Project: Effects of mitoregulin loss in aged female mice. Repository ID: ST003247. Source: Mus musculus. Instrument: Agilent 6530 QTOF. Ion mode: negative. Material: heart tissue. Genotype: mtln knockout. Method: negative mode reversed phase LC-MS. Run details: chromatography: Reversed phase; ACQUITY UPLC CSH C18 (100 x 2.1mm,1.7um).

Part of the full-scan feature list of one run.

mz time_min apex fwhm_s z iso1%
235.7 6.77 4.4e2 3 - -
137.3 6.77 3.8e2 3 - -
919.6 6.77 3.4e2 12 - -
694.5 6.86 5.5e2 11 - -
724.5 6.86 4.1e2 3 - -
377.3 6.87 3.8e2 3 - -
1602.1 6.87 3.7e2 4 - -
736.5 6.89 5.4e2 4 - -
893.6 6.89 5.3e2 4 - -
769.5 6.89 5.2e2 5 - -
311.2 6.89 4.3e2 4 - -
908.6 6.89 4.0e2 4 - -
944.6 6.89 2.4e2 4 - -
700.5 6.90 5.4e2 4 - -
113.0 6.90 4.7e2 7 - -
820.5 6.90 4.6e2 4 - -
865.5 6.90 4.6e2 4 - -
325.2 6.90 4.5e2 4 - -
849.6 6.90 3.4e2 4 - -
860.6 6.91 3.7e2 3 - -
643.3 6.93 4.1e2 4 - -
491.4 6.93 3.7e2 8 - -
875.6 6.93 3.6e2 9 - -
1015.7 6.94 3.9e2 4 - -
631.3 6.94 3.3e2 3 - -
443.2 6.96 4.6e2 4 - -
894.5 6.98 3.9e2 11 - -
1667.1 7.00 5.1e2 4 1 107
831.5 7.03 3.6e2 4 - -
848.5 7.05 3.3e2 4 - -
832.5 7.06 3.7e2 4 - -
1584.1 7.09 4.7e2 8 1 101
1616.1 7.10 3.1e2 4 - -
908.6 7.12 4.6e2 5 1 56
870.5 7.15 3.3e2 6 - -
580.5 7.16 5.4e2 7 - -
301.2 7.16 4.5e2 13 - -
1622.1 7.18 5.0e2 9 1 80
1618.1 7.19 3.8e2 5 1 119
688.5 7.21 3.8e2 6 - -
1649.2 7.21 2.7e2 3 - -
1613.1 7.22 3.9e2 4 - -
708.5 7.22 3.7e2 5 - -
1522.1 7.23 4.2e2 4 1 94
1620.1 7.24 4.3e2 8 1 77
818.5 7.24 3.6e2 7 - -
113.0 7.24 3.3e2 11 - -
823.5 7.25 3.8e2 6 - -
794.5 7.25 3.5e2 4 - -
904.6 7.25 3.4e2 4 - -
443.2 7.26 3.8e2 11 - -
875.5 7.26 2.7e2 16 - -
824.5 7.28 4.2e2 9 - -
635.4 7.29 4.5e2 4 - -
1517.1 7.32 2.7e2 3 - -
736.5 7.36 2.8e2 4 - -
1553.1 7.38 4.7e2 8 - -
904.6 7.38 2.5e2 4 - -
760.5 7.40 4.1e2 9 - -
1536.0 7.40 3.7e2 6 1 106
1542.1 7.42 4.6e2 5 1 90
899.6 7.43 5.4e2 6 - -
974.7 7.44 4.1e2 4 - -
1581.1 7.44 2.8e2 4 - -
568.5 7.45 5.0e2 5 - -
1564.1 7.45 3.3e2 7 1 99
856.6 7.47 4.3e2 21 - -
1569.1 7.47 2.6e2 4 - -
874.6 7.48 4.1e2 13 - -
1173.8 7.48 4.0e2 4 - -
900.5 7.49 4.8e2 8 - -
1578.1 7.50 3.0e2 4 - -
598.5 7.51 3.7e2 3 - -
751.5 7.53 3.0e2 3 - -
443.2 7.54 3.8e2 4 - -
1580.1 7.56 5.1e2 6 1 87
1598.1 7.58 4.6e2 6 1 107
1173.8 7.58 4.1e2 3 1 82
960.5 7.60 3.0e2 6 - -
870.6 7.62 3.9e2 7 - -
895.6 7.62 3.3e2 5 - -
1624.1 7.68 3.7e2 4 1 80
1457.1 7.68 3.3e2 3 - -
837.6 7.70 4.5e2 9 - -
768.5 7.70 3.0e2 4 - -
1088.7 7.71 2.7e2 3 - -
853.6 7.74 3.5e2 14 - -
866.6 7.76 4.7e2 6 - -
586.3 7.76 4.6e2 11 - -
874.6 7.77 4.3e2 8 - -
1535.1 7.77 4.1e2 4 - -
744.6 7.77 4.0e2 4 - -
876.6 7.77 3.4e2 10 - -
862.6 7.81 3.4e2 5 - -
839.6 7.81 3.3e2 4 - -
1688.2 7.83 5.5e2 5 1 103
922.6 7.83 4.8e2 5 - -
844.6 7.85 3.3e2 3 - -
625.4 7.86 5.4e2 10 1 59
859.5 7.94 5.3e2 10 - -
1567.1 7.94 3.7e2 4 1 111
918.4 7.94 2.8e2 3 - -
1608.1 7.95 5.5e2 5 1 102
664.4 7.95 5.2e2 6 - -
1516.1 7.95 2.7e2 4 1 88
1540.1 7.96 3.6e2 4 1 84
936.6 7.99 4.6e2 4 - -
1642.2 7.99 3.7e2 4 - -
1667.2 7.99 2.7e2 4 - -
722.5 8.01 3.7e2 9 - -
726.5 8.02 4.0e2 11 - -
780.6 8.06 2.9e2 12 - -
1614.1 8.08 4.5e2 4 1 111
1484.1 8.08 3.0e2 4 - -
587.3 8.09 3.4e2 12 - -
1600.1 8.12 3.6e2 5 - -
1511.1 8.14 4.9e2 8 1 75
1572.1 8.14 2.5e2 4 - -
1510.1 8.15 3.3e2 6 - -
841.6 8.22 2.9e2 5 - -
1213.6 8.25 4.7e2 4 1 79
712.5 8.26 4.0e2 6 - -
1576.1 8.30 4.5e2 5 1 102
1526.1 8.30 4.1e2 4 - -
1608.1 8.30 3.8e2 6 1 89
610.5 8.37 3.9e2 3 - -
491.4 8.39 3.7e2 10 - -
1568.1 8.40 2.4e2 3 - -
866.6 8.43 4.0e2 9 - -
860.5 8.45 5.4e2 6 - -
587.3 8.46 3.6e2 16 - -
1586.1 8.46 3.0e2 3 - -
836.6 8.46 2.9e2 9 - -
730.5 8.48 4.1e2 7 - -
377.3 8.48 2.6e2 8 - -
704.4 8.50 3.7e2 3 - -
871.6 8.54 5.4e2 6 1 49
817.6 8.54 4.0e2 9 - -
1528.1 8.54 3.9e2 3 - -
1535.2 8.56 4.2e2 4 1 90
1562.3 8.56 3.9e2 4 1 108
875.6 8.56 3.2e2 10 - -
765.4 8.57 5.4e2 7 - -
1565.2 8.57 4.0e2 5 1 92
1538.2 8.57 3.4e2 4 1 101
909.6 8.57 2.7e2 5 - -
703.5 8.59 2.9e2 4 - -
749.5 8.60 3.0e2 7 - -
1591.2 8.62 4.5e2 5 1 105
1594.2 8.62 4.0e2 4 1 98
786.5 8.62 2.9e2 16 - -
822.6 8.63 2.6e2 7 - -
1643.3 8.66 3.0e2 4 1 109
1617.2 8.69 3.9e2 4 1 86
1514.1 8.69 3.5e2 4 1 92
598.5 8.70 4.6e2 5 - -
769.6 8.73 3.3e2 6 - -
909.6 8.76 2.6e2 3 - -
587.3 8.77 4.0e2 25 - -
710.5 8.80 4.0e2 4 - -
691.6 8.82 4.9e2 4 - -
720.5 8.83 4.2e2 5 - -
316.7 8.89 2.7e2 5 - -
663.4 8.90 2.6e2 6 - -
812.5 8.91 4.5e2 5 - -
704.5 8.95 4.6e2 6 - -
444.2 8.95 2.7e2 6 - -
704.5 8.98 5.2e2 5 - -
662.6 8.98 4.3e2 4 - -
918.7 8.99 2.8e2 4 - -
703.5 9.01 4.9e2 6 - -
857.7 9.01 4.9e2 7 - -
892.6 9.01 2.9e2 6 - -
849.7 9.03 5.5e2 6 - -
639.6 9.03 2.5e2 4 - -
816.6 9.07 5.5e2 8 - -
770.6 9.11 5.3e2 4 - -
1367.1 9.11 3.8e2 4 1 110
681.5 9.11 2.9e2 4 - -
673.5 9.11 2.4e2 6 - -
740.6 9.12 2.6e2 4 - -
703.4 9.14 4.0e2 5 - -
680.5 9.14 3.6e2 8 - -
1370.1 9.14 3.0e2 4 - -
1606.2 9.14 2.8e2 3 - -
723.5 9.14 2.7e2 4 - -
871.6 9.16 4.3e2 7 - -
638.6 9.27 5.0e2 6 - -
491.4 9.27 4.4e2 40 - -
720.5 9.28 4.5e2 4 - -
183.0 9.28 2.6e2 11 - -
316.7 9.31 2.7e2 5 - -
758.6 9.34 3.4e2 5 - -
587.3 9.34 3.3e2 10 - -
814.6 9.35 4.0e2 6 - -
847.6 9.35 3.5e2 7 - -
704.6 9.37 2.6e2 4 - -
640.5 9.41 5.3e2 6 - -
667.6 9.41 4.6e2 6 - -
676.6 9.41 4.3e2 6 - -
749.5 9.41 2.7e2 5 - -
786.5 9.42 3.4e2 7 - -
822.6 9.42 3.2e2 4 - -
848.6 9.43 3.1e2 7 - -
529.5 9.43 2.8e2 3 - -
793.6 9.44 3.9e2 13 - -
913.6 9.44 3.8e2 4 - -
883.7 9.48 2.8e2 5 - -
886.7 9.52 2.8e2 4 - -
807.6 9.53 2.7e2 8 - -
846.6 9.57 3.0e2 4 - -
623.6 9.60 5.0e2 6 - -
705.5 9.61 5.5e2 6 - -
643.6 9.61 3.9e2 4 - -
596.6 9.65 2.6e2 4 - -
687.5 9.66 5.2e2 7 1 64
673.6 9.66 4.1e2 4 - -
692.5 9.66 3.5e2 14 - -
886.7 9.69 4.3e2 7 - -
719.7 9.69 3.9e2 4 - -
183.0 9.69 2.5e2 7 - -
861.7 9.72 3.2e2 6 - -
622.6 9.74 4.6e2 5 - -
670.6 9.75 3.6e2 6 - -
818.6 9.76 3.9e2 4 - -
752.5 9.76 3.8e2 4 - -
316.7 9.78 2.7e2 9 - -
239.1 9.79 2.6e2 4 - -
758.6 9.80 4.2e2 5 - -
822.6 9.80 3.4e2 4 - -
835.6 9.84 2.5e2 6 - -
914.7 9.85 5.0e2 9 - -
877.7 9.87 4.1e2 6 - -
856.6 9.91 4.7e2 17 - -
907.7 9.91 2.9e2 6 - -
811.6 9.93 5.3e2 4 - -
807.6 9.97 2.7e2 3 - -
725.5 10.02 2.7e2 5 - -
706.6 10.05 3.6e2 6 - -
491.4 10.12 4.2e2 55 - -
848.7 10.14 3.2e2 4 - -
644.6 10.15 4.5e2 5 - -
701.6 10.15 2.6e2 4 - -
924.6 10.17 4.4e2 4 - -
874.7 10.17 3.9e2 4 - -
316.7 10.17 3.0e2 11 - -
691.5 10.17 3.0e2 10 - -
885.7 10.20 2.9e2 5 - -
664.6 10.20 2.4e2 8 - -
786.5 10.24 5.1e2 9 - -
527.4 10.25 3.2e2 6 - -
722.6 10.27 3.7e2 4 - -
849.7 10.27 2.7e2 4 - -
183.0 10.27 2.7e2 21 - -
758.6 10.29 3.9e2 9 - -
610.6 10.32 2.7e2 4 - -
782.6 10.38 5.4e2 3 - -
810.5 10.38 4.6e2 3 - -
856.6 10.39 5.5e2 9 - -
527.4 10.39 4.7e2 9 - -
836.5 10.39 4.2e2 13 - -
311.2 10.40 3.0e2 5 - -
907.5 10.42 5.3e2 4 - -
932.5 10.42 3.7e2 4 - -
671.6 10.43 4.3e2 5 - -
644.6 10.44 3.8e2 4 - -
181.1 10.44 3.4e2 4 - -
858.5 10.44 3.3e2 11 - -
325.2 10.44 2.8e2 9 - -
724.6 10.47 5.5e2 5 - -
688.6 10.49 3.9e2 5 - -
715.6 10.49 3.7e2 4 - -
829.6 10.49 3.4e2 11 - -
846.7 10.52 5.2e2 15 - -
836.6 10.52 4.5e2 9 - -
745.6 10.53 3.5e2 5 - -
638.6 10.57 2.7e2 7 - -
311.2 10.57 2.3e2 5 - -
650.6 10.58 4.7e2 6 - -
609.6 10.63 2.7e2 5 - -
695.6 10.69 2.6e2 4 - -
761.6 10.70 2.8e2 4 - -
443.2 10.74 3.7e2 12 - -
853.6 10.78 2.6e2 6 - -
695.6 10.82 4.8e2 6 - -
316.7 10.82 3.8e2 39 - -
736.6 10.83 2.3e2 5 - -
658.6 10.84 5.4e2 6 - -
820.6 10.89 3.4e2 3 - -
796.6 10.89 3.3e2 3 - -
183.0 10.91 3.1e2 16 - -
749.6 10.95 3.9e2 6 - -
724.6 10.96 4.4e2 7 - -
890.7 11.06 4.1e2 5 - -
876.6 11.06 2.8e2 13 - -
874.6 11.07 4.0e2 14 - -
211.9 11.08 5.2e2 9 - -
707.6 11.08 4.7e2 5 - -
379.3 11.08 3.3e2 11 - -
853.6 11.08 3.2e2 9 - -
916.7 11.09 3.9e2 4 - -
827.6 11.10 4.9e2 7 1 68
767.5 11.10 2.7e2 7 - -
491.4 11.11 5.1e2 61 - -
803.6 11.13 2.7e2 9 - -
443.2 11.16 3.0e2 38 - -
763.6 11.20 5.0e2 6 - -
749.5 11.22 2.9e2 9 - -
834.6 11.24 3.0e2 15 - -
691.5 11.24 2.7e2 6 - -
809.6 11.27 2.7e2 4 - -
720.6 11.29 4.3e2 6 - -
828.6 11.32 3.5e2 6 - -
1593.0 11.32 2.7e2 3 - -
738.7 11.33 2.8e2 4 - -
820.6 11.34 3.1e2 6 - -
876.6 11.35 2.4e2 11 - -
316.7 11.36 3.5e2 15 - -
874.6 11.42 2.7e2 14 - -
792.6 11.43 4.2e2 6 1 68
827.6 11.48 2.9e2 7 - -
1493.9 11.53 3.9e2 9 1 89
443.2 11.56 3.0e2 4 - -
822.6 11.59 4.8e2 4 - -
713.6 11.59 3.6e2 3 - -
1565.9 11.66 5.0e2 6 1 100
793.6 11.68 2.8e2 6 - -
147.0 11.69 4.4e2 5 - -
211.9 11.71 4.7e2 6 - -
780.6 11.75 4.2e2 4 - -
316.7 11.77 3.0e2 18 - -
1448.0 11.80 3.5e2 7 - -
1521.0 11.81 4.4e2 9 - -
775.5 11.81 3.4e2 6 - -
830.6 11.82 2.7e2 9 - -
777.5 11.84 3.5e2 6 - -
748.7 12.00 3.9e2 4 - -
680.7 12.03 4.9e2 5 - -
776.5 12.03 3.9e2 10 - -
778.6 12.03 2.8e2 11 - -
1548.0 12.04 3.0e2 6 - -
760.5 12.05 3.2e2 6 - -
855.6 12.05 2.9e2 13 - -
443.2 12.06 4.3e2 25 - -
1395.9 12.06 3.9e2 5 - -
775.5 12.06 2.4e2 4 - -
586.3 12.07 3.5e2 27 - -
491.4 12.11 5.1e2 63 - -
316.7 12.14 2.7e2 9 - -
1156.8 12.18 2.9e2 4 - -
1156.3 12.19 3.5e2 4 - -
778.6 12.29 2.8e2 6 - -
772.5 12.29 2.7e2 14 - -
1520.0 12.35 4.6e2 9 1 89
737.0 12.36 4.8e2 8 - -
830.6 12.39 2.7e2 11 - -
766.5 12.41 4.0e2 100 - -
778.6 12.42 2.8e2 4 - -
818.6 12.43 3.5e2 3 - -
776.5 12.43 3.2e2 11 - -
887.5 12.44 2.9e2 12 - -
691.5 12.44 2.9e2 4 - -
789.5 12.45 2.8e2 4 - -
775.5 12.46 2.8e2 11 - -
855.6 12.48 3.3e2 29 - -
778.6 12.51 2.7e2 6 - -
763.5 12.55 4.1e2 87 - -
737.5 12.73 4.3e2 8 - -
738.0 12.73 3.2e2 9 - -
1498.0 12.75 3.4e2 7 - -
805.6 12.76 2.5e2 10 - -
830.6 12.77 2.6e2 11 - -
830.6 12.89 3.0e2 5 - -
832.6 12.89 2.5e2 6 - -
855.6 12.97 2.7e2 11 - -
805.6 12.97 2.3e2 4 - -
1476.0 13.01 3.4e2 7 - -
747.5 13.09 3.2e2 36 - -
738.5 13.10 3.0e2 6 - -
1091.8 13.14 2.9e2 4 - -
1226.9 13.18 3.1e2 6 1 89
830.6 13.27 2.9e2 9 - -
855.6 13.29 3.1e2 12 - -
1428.0 13.38 4.0e2 8 1 86
1454.0 13.42 3.9e2 9 1 93
119.0 13.53 2.6e2 6 - -
130.0 13.55 5.3e2 18 - -
230.0 13.55 4.6e2 14 - -
179.1 13.55 4.1e2 11 - -
249.0 13.58 4.1e2 13 - -
379.3 13.60 3.5e2 16 - -
491.4 13.60 3.0e2 16 - -
976.8 13.63 4.4e2 4 1 57
792.5 13.64 3.1e2 19 - -
378.3 13.65 3.5e2 11 - -
930.9 13.68 2.9e2 4 - -
194.9 13.89 4.5e2 22 - -
379.3 13.97 4.5e2 20 - -
175.0 13.97 2.7e2 8 - -
747.5 13.97 2.3e2 5 - -
